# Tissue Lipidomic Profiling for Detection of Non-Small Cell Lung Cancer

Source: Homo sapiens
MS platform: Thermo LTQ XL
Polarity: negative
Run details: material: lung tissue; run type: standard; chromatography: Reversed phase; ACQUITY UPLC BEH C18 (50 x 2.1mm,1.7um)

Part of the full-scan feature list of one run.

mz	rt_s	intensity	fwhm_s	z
179.9805	290	2.7e4	26	-
177.0186	290	2.5e4	5	-
187.0373	290	2.5e4	8	-
100.9323	290	2.2e4	24	-
414.9851	290	1.7e4	8	-
214.0254	290	1.6e4	9	-
581.0513	292	3.3e4	60	-
150.0299	292	3.1e4	53	-
200.0461	292	2.7e4	54	-
143.0704	292	2.5e4	6	-
369.1212	292	2.4e4	33	-
221.0298	292	2.0e4	18	-
194.0355	292	1.9e4	14	-
302.8201	293	3.1e4	40	-
196.0511	293	3.0e4	19	-
169.0863	293	2.8e4	15	-
285.9675	293	2.6e4	27	-
215.0570	293	2.2e4	29	-
171.1020	293	2.1e4	20	-
185.0350	293	1.7e4	16	-
211.0621	294	3.7e4	164	-
175.9588	294	3.6e4	22	-
255.0724	294	2.3e4	12	-
191.0568	294	2.2e4	13	-
134.0237	294	2.0e4	16	-
247.8101	294	1.6e4	6	-
208.0623	295	3.5e4	7	-
367.2648	295	3.3e4	156	-
212.0574	295	2.7e4	39	-
186.1129	295	2.6e4	26	-
166.0139	295	2.6e4	22	-
213.0777	295	2.3e4	25	-
307.1456	295	2.2e4	26	-
198.0778	295	2.1e4	18	-
170.0717	295	2.0e4	16	-
178.9482	295	2.0e4	12	-
222.8780	295	1.9e4	9	-
219.9342	295	1.8e4	7	-
280.9973	296	2.2e4	7	-
195.0304	296	2.1e4	15	-
145.0860	296	2.0e4	11	-
181.1379	296	1.9e4	9	-
151.0391	297	3.0e4	97	-
924.9796	297	2.5e4	9	-
145.0508	299	4.5e4	9	-
143.0351	299	3.8e4	11	-
252.0389	299	2.6e4	33	-
152.0636	299	2.4e4	24	-
221.8004	300	3.1e4	12	-
158.8923	300	2.4e4	12	-
232.0623	300	1.5e4	8	-
173.0350	301	2.8e4	49	-
148.0143	301	2.5e4	41	-
257.8423	301	2.5e4	28	-
528.0852	301	2.5e4	15	-
808.9924	301	2.3e4	11	-
217.8357	301	2.2e4	6	-
446.0776	301	1.8e4	5	-
439.0769	302	2.7e4	9	-
248.9555	302	2.4e4	13	-
198.0668	302	2.4e4	9	-
340.2038	302	2.4e4	13	-
226.0731	302	2.3e4	7	-
650.5574	302	2.0e4	7	-
974.9773	303	3.5e4	126	-
290.0396	303	2.1e4	19	-
121.9428	303	2.0e4	12	-
184.8891	303	1.8e4	13	-
164.0638	304	3.5e4	86	-
442.9973	304	2.9e4	20	-
707.1841	304	2.9e4	51	-
222.0782	304	2.5e4	7	-
524.0935	304	2.2e4	6	-
125.0232	304	1.8e4	16	-
243.1796	304	1.8e4	11	-
216.0071	306	3.9e4	18	-
112.9519	306	2.7e4	57	-
387.0105	306	2.6e4	13	-
234.1580	306	2.5e4	12	-
178.9931	306	2.4e4	15	-
125.0345	306	2.0e4	14	-
342.1293	306	1.9e4	8	-
161.8932	307	2.9e4	35	-
278.0932	307	1.8e4	8	-
341.0497	308	3.7e4	82	-
205.0252	308	2.6e4	21	-
129.0125	308	2.4e4	13	-
167.9850	308	2.1e4	7	-
647.0633	308	2.0e4	7	-
219.0516	309	3.0e4	61	-
188.8871	309	2.9e4	68	-
221.0465	309	2.7e4	82	-
254.0140	309	2.0e4	12	-
143.0353	310	4.6e4	8	-
507.1122	310	3.1e4	19	-
295.0823	310	3.0e4	67	-
289.0125	310	3.0e4	33	-
225.0614	310	2.7e4	59	-
153.0184	310	2.6e4	36	-
168.0296	310	2.5e4	13	-
273.0608	310	2.3e4	24	-
280.9974	310	2.3e4	9	-
266.0397	310	2.3e4	19	-
208.0623	310	2.3e4	14	-
310.1318	310	2.2e4	11	-
700.9095	312	3.3e4	22	-
193.0513	312	3.1e4	51	-
213.0414	312	3.0e4	35	-
353.9550	312	2.9e4	89	-
224.0574	312	2.8e4	16	-
165.0298	312	2.5e4	54	-
259.9339	312	2.3e4	6	-
145.0508	313	5.2e4	9	-
147.0271	313	3.1e4	158	-
177.0187	313	2.7e4	48	-
183.0041	313	2.4e4	18	-
135.9699	313	2.2e4	12	-
161.8848	313	2.1e4	16	-
130.0498	313	1.9e4	21	-
220.0623	314	2.7e4	13	-
289.9371	314	2.4e4	12	-
291.0342	314	2.3e4	29	-
427.1298	314	2.2e4	11	-
181.1379	314	2.0e4	7	-
190.0253	314	2.0e4	7	-
210.0779	314	1.9e4	9	-
147.0298	315	3.0e4	12	-
134.8936	315	2.8e4	29	-
205.9184	315	2.7e4	52	-
175.0506	315	2.4e4	21	-
223.0455	315	1.9e4	21	-
145.0034	315	1.8e4	7	-
235.0627	316	3.8e4	171	-
103.0387	316	3.5e4	20	-
505.0990	316	3.0e4	33	-
179.9805	316	3.0e4	19	-
219.0090	316	2.8e4	25	-
212.0463	316	2.8e4	18	-
187.0372	316	2.4e4	15	-
225.0778	316	2.3e4	8	-
281.1051	316	2.1e4	12	-
223.7981	317	3.8e4	36	-
326.8661	317	3.4e4	52	-
123.0552	317	2.3e4	15	-
239.0575	317	2.1e4	14	-
138.8591	317	2.0e4	6	-
302.8200	319	3.2e4	32	-
236.1054	319	3.1e4	57	-
607.0423	319	3.0e4	42	-
136.0030	319	2.3e4	16	-
143.0703	319	2.2e4	11	-
190.0617	319	1.9e4	15	-
362.9415	320	3.1e4	46	-
581.0513	320	2.7e4	13	-
116.9273	320	2.7e4	8	-
325.9560	320	2.5e4	27	-
201.0414	320	2.4e4	41	-
109.9984	320	1.6e4	6	-
355.0863	321	3.5e4	69	-
164.8947	321	2.8e4	114	-
170.0717	321	2.7e4	12	-
206.0716	321	2.6e4	15	-
191.0457	322	3.1e4	150	-
366.9406	322	2.8e4	21	-
176.0346	322	2.6e4	11	-
125.0345	322	2.4e4	18	-
650.5564	322	2.3e4	16	-
357.0988	322	2.2e4	7	-
396.8915	322	1.8e4	12	-
306.9382	323	3.1e4	108	-
545.0693	323	2.2e4	8	-
130.0499	323	2.2e4	19	-
167.9850	323	2.1e4	7	-
206.0467	323	2.1e4	21	-
278.0933	323	1.9e4	7	-
220.0624	323	1.7e4	18	-
336.0731	323	1.5e4	13	-
340.2039	324	2.8e4	14	-
187.0507	324	2.2e4	28	-
280.9974	324	2.0e4	15	-
248.9726	324	2.0e4	9	-
178.9931	326	3.3e4	104	-
157.0399	326	3.3e4	92	-
140.0343	326	3.1e4	51	-
193.0293	326	2.9e4	34	-
249.0785	326	2.7e4	40	-
170.0463	326	2.6e4	44	-
357.9532	326	2.6e4	13	-
290.0398	326	2.3e4	8	-
437.0423	326	1.8e4	8	-
143.0351	327	5.3e4	16	-
134.0236	327	2.3e4	15	-
1175.7787	328	4.8e4	7	-
295.0477	328	3.7e4	45	-
298.9576	328	3.2e4	45	-
187.0143	328	3.1e4	6	-
216.9970	328	3.0e4	12	-
187.0255	328	2.9e4	53	-
221.8003	328	2.9e4	39	-
271.2283	329	3.1e4	47	-
199.8492	329	2.7e4	19	-
151.0503	329	2.5e4	45	-
159.0556	329	2.3e4	18	-
323.0601	330	3.1e4	51	-
212.0574	330	2.8e4	29	-
324.8690	330	2.7e4	36	-
515.0578	330	2.6e4	36	-
201.0774	330	2.6e4	25	-
222.0780	330	1.9e4	8	-
198.0667	330	1.9e4	9	-
369.1214	332	2.5e4	39	-
217.8356	332	2.4e4	12	-
505.1000	333	2.3e4	15	-
427.1297	333	2.0e4	8	-
241.0929	333	1.9e4	13	-
138.8591	333	1.8e4	13	-
143.0351	334	3.9e4	18	-
164.0638	334	3.6e4	58	-
251.0231	334	3.1e4	102	-
187.0373	334	2.9e4	9	-
683.2268	334	1.8e4	7	-
157.0109	335	4.0e4	152	-
200.0460	335	3.7e4	15	-
163.0392	335	3.3e4	67	-
453.0866	335	2.7e4	18	-
294.9534	335	2.1e4	25	-
524.0933	336	3.4e4	95	-
341.0497	336	3.0e4	13	-
121.9428	336	2.6e4	9	-
139.0503	336	1.7e4	5	-
185.9682	337	3.3e4	123	-
554.4792	337	3.0e4	5	-
435.0449	337	2.9e4	93	-
254.0138	337	2.9e4	12	-
147.0299	337	2.7e4	8	-
184.8891	337	2.6e4	47	-
181.0050	337	1.9e4	22	-
307.1457	337	1.8e4	9	-
471.1304	339	3.6e4	216	-
363.0104	339	2.9e4	28	-
186.1129	339	2.5e4	20	-
285.9675	339	2.5e4	19	-
205.9183	339	2.3e4	22	-
234.1580	339	2.1e4	22	-
198.9412	339	2.0e4	9	-
210.0780	339	2.0e4	14	-
396.8917	339	1.7e4	9	-
139.0028	340	3.2e4	87	-
383.3537	340	2.9e4	20	-
539.0550	340	2.9e4	25	-
166.0501	340	2.8e4	7	-
507.1121	340	2.1e4	18	-
178.0615	340	2.0e4	15	-
528.0857	340	1.9e4	28	-
215.0571	340	1.9e4	16	-
195.0300	340	1.7e4	12	-
190.0616	341	2.5e4	12	-
135.0302	341	2.0e4	6	-
218.0468	341	1.9e4	20	-
606.1022	341	1.6e4	14	-
131.0349	342	5.5e4	7	-
439.0767	342	2.9e4	13	-
135.0441	342	2.7e4	41	-
437.0423	342	2.0e4	9	-
110.0235	343	3.7e4	31	-
675.5693	343	3.6e4	126	-
340.2037	343	3.0e4	18	-
167.9850	343	2.8e4	15	-
134.0461	343	2.7e4	16	-
158.0814	343	2.5e4	9	-
415.1099	343	2.1e4	13	-
157.8711	343	2.1e4	7	-
290.0399	343	1.9e4	12	-
191.0567	343	1.8e4	12	-
157.0861	343	1.7e4	8	-
166.0402	344	2.8e4	52	-
176.0346	344	2.1e4	6	-
135.9699	346	2.8e4	13	-
216.0071	346	2.8e4	45	-
331.9730	346	2.7e4	12	-
262.9785	346	2.4e4	67	-
427.1295	346	2.1e4	13	-
259.9340	346	2.1e4	51	-
248.9733	346	2.0e4	12	-
357.0990	346	1.6e4	9	-
700.9090	347	2.9e4	59	-
279.0099	347	2.8e4	13	-
193.0513	347	2.5e4	12	-
396.1128	347	2.3e4	8	-
286.9701	347	2.3e4	7	-
327.0716	347	1.6e4	6	-
455.0685	348	4.3e4	234	-
127.0026	348	3.0e4	24	-
153.0184	348	2.7e4	31	-
140.0343	348	2.6e4	53	-
547.0479	348	2.1e4	16	-
196.0511	349	3.0e4	108	-
195.0503	349	2.0e4	27	-
213.0413	349	2.0e4	20	-
409.0846	349	1.9e4	8	-
591.0775	350	3.2e4	49	-
357.9533	352	2.4e4	16	-
226.0368	352	2.4e4	12	-
225.7957	352	2.0e4	11	-
185.0351	352	1.9e4	22	-
221.8003	353	2.8e4	16	-
337.2062	353	2.6e4	9	-
273.0608	353	2.5e4	8	-
212.0462	353	2.3e4	38	-
248.9553	353	2.3e4	14	-
206.0716	353	2.2e4	7	-
200.0825	353	2.1e4	24	-
362.9414	354	3.0e4	42	-
252.0388	354	2.8e4	24	-
173.0349	354	2.3e4	7	-
280.9972	354	2.2e4	12	-
194.0355	354	2.2e4	7	-
250.0447	355	3.8e4	56	-
168.0560	355	3.5e4	60	-
125.8989	355	3.0e4	78	-
548.1502	355	2.8e4	120	-
291.0342	355	2.5e4	25	-
216.9970	355	2.5e4	26	-
187.0372	355	2.2e4	8	-
392.9305	355	2.1e4	11	-
182.9541	355	2.1e4	44	-
195.0296	355	1.8e4	8	-
668.5095	356	4.4e4	7	-
320.9628	356	4.0e4	119	-
149.0234	356	3.3e4	141	-
345.0619	356	3.3e4	153	-
182.9880	356	2.6e4	30	-
298.9576	356	2.5e4	17	-
151.0503	356	2.5e4	40	-
191.0568	356	2.2e4	9	-
271.9573	356	2.1e4	21	-
181.0623	357	4.6e4	32	-
223.7983	357	3.5e4	15	-
600.5222	357	2.0e4	6	-
215.0571	357	1.9e4	11	-
115.0388	359	3.5e4	115	-
363.0102	359	2.0e4	12	-
170.0716	359	1.8e4	16	-
159.0555	360	3.7e4	14	-
211.8823	360	3.3e4	120	-
113.0172	360	3.2e4	73	-
166.0139	360	2.8e4	72	-
169.0862	360	2.6e4	21	-
257.8422	360	2.4e4	18	-
142.0500	360	2.3e4	15	-
227.0572	360	2.3e4	11	-
220.0624	360	2.2e4	26	-
222.0782	360	2.2e4	15	-
707.1846	360	1.9e4	13	-
224.0573	361	3.1e4	13	-
442.9976	361	3.0e4	30	-
230.9559	361	2.8e4	59	-
266.0397	361	2.5e4	12	-
175.0506	361	2.1e4	49	-
145.0497	363	3.8e4	36	-
189.0412	363	2.9e4	29	-
193.0293	363	2.8e4	89	-
161.8848	363	2.2e4	30	-
221.0298	363	2.0e4	16	-
193.0512	363	1.9e4	21	-
187.0255	365	2.7e4	18	-
198.0780	365	2.2e4	23	-
201.1128	365	2.1e4	29	-
143.0351	367	4.3e4	39	-
190.8878	367	4.1e4	100	-
152.0637	367	3.2e4	61	-
212.0574	367	2.5e4	14	-
306.9381	367	2.3e4	24	-
118.0286	369	2.8e4	55	-
177.0187	369	2.7e4	21	-
170.0463	369	2.5e4	21	-
221.1544	369	1.8e4	19	-
125.0233	372	3.2e4	78	-
341.0498	372	3.1e4	30	-
581.0514	372	2.9e4	46	-
216.0071	372	2.7e4	60	-
216.9970	372	2.1e4	21	-
222.0419	372	2.0e4	30	-
199.8495	374	2.9e4	39	-
222.8780	374	2.6e4	37	-
206.0714	374	2.5e4	16	-
252.0389	374	2.2e4	21	-
251.0231	374	2.1e4	8	-
683.2259	374	2.1e4	13	-
134.0237	374	1.6e4	17	-
307.1454	376	3.1e4	40	-
607.0432	376	2.8e4	54	-
204.0299	376	2.6e4	30	-
331.9730	376	2.1e4	25	-
111.0188	378	3.0e4	80	-
171.1020	378	2.2e4	28	-
236.0289	380	5.4e4	64	-
356.9517	380	4.3e4	66	-
129.0124	380	2.7e4	49	-
124.9981	380	2.5e4	79	-
